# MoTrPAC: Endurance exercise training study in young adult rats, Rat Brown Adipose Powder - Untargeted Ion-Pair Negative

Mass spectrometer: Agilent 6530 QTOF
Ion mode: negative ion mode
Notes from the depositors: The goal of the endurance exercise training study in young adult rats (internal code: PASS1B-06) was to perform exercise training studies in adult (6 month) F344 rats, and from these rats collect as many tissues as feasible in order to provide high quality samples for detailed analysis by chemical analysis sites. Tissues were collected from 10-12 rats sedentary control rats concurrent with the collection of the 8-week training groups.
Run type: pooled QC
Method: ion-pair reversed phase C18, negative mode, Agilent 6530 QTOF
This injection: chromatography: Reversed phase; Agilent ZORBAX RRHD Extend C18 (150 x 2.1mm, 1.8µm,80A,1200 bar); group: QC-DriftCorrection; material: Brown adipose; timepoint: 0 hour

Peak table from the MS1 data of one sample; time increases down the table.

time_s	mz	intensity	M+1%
814	699.032	4.2e3	65
814	635.021	4.1e3	-
814	505.007	3.1e3	-
814	833.056	3.1e3	-
814	648.035	2.9e3	-
814	726.047	2.8e3	-
814	475.007	2.7e3	-
814	770.050	2.7e3	-
814	822.055	2.2e3	-
815	787.045	5.6e3	-
815	510.129	5.3e3	-
815	715.038	5.3e3	-
815	751.039	4.9e3	-
815	655.021	4.1e3	-
815	717.036	3.9e3	-
815	623.017	3.8e3	-
815	532.112	3.8e3	-
815	573.015	3.7e3	-
815	685.034	3.6e3	-
815	617.086	3.4e3	-
815	811.057	3.3e3	-
815	807.051	3.3e3	63
815	537.015	3.3e3	-
815	670.039	3.1e3	-
815	624.029	2.9e3	-
815	730.043	2.8e3	-
815	718.049	2.7e3	-
815	489.002	2.4e3	-
815	826.035	2.4e3	-
815	606.031	2.4e3	-
815	509.002	2.3e3	-
815	638.032	2.2e3	-
816	725.034	4.9e3	-
816	737.040	4.5e3	-
816	795.046	3.8e3	-
816	823.047	3.6e3	-
816	644.031	3.3e3	-
816	676.039	3.1e3	-
816	784.054	3.0e3	-
816	766.057	3.0e3	-
816	754.050	2.7e3	-
816	662.037	2.6e3	-
816	698.042	2.5e3	-
816	483.005	2.4e3	-
816	836.064	2.2e3	-
816	774.051	2.1e3	-
816	828.055	2.0e3	-
817	701.035	5.7e3	57
817	727.033	5.4e3	-
817	733.039	5.1e3	-
817	708.043	3.3e3	-
817	690.045	3.2e3	-
817	694.042	3.0e3	-
817	696.041	2.9e3	-
817	626.026	2.7e3	-
817	722.045	2.7e3	-
817	732.043	2.6e3	-
817	487.007	2.4e3	-
817	780.049	2.4e3	-
817	816.055	2.2e3	-
817	439.002	2.2e3	-
817	485.004	2.1e3	-
818	445.199	5.2e3	-
818	713.031	4.9e3	58
818	583.019	4.7e3	-
818	617.016	4.3e3	-
818	777.042	4.0e3	-
818	650.033	2.8e3	-
818	710.044	2.7e3	-
818	758.049	2.7e3	-
818	820.061	2.4e3	-
818	825.059	2.4e3	-
818	752.055	2.4e3	-
818	600.021	2.3e3	-
819	799.057	3.4e3	-
819	621.021	3.2e3	-
819	473.268	3.0e3	-
819	521.007	3.0e3	-
820	1081.719	8.0e3	-
820	1166.696	6.2e3	-
820	430.291	3.5e3	-
820	551.009	3.5e3	-
820	724.045	2.9e3	-
820	706.045	2.6e3	-
820	790.052	2.5e3	-
820	718.041	2.3e3	-
821	362.159	7.1e3	-
821	359.185	4.0e3	-
821	814.058	2.5e3	-
821	792.048	2.4e3	-
821	778.048	2.4e3	-
821	796.051	2.3e3	-
821	804.052	2.3e3	-
822	653.027	3.7e3	-
822	764.048	2.7e3	-
822	636.020	2.2e3	-
823	579.013	2.7e3	53
823	841.059	2.6e3	-
823	760.043	2.5e3	-
823	788.048	2.5e3	-
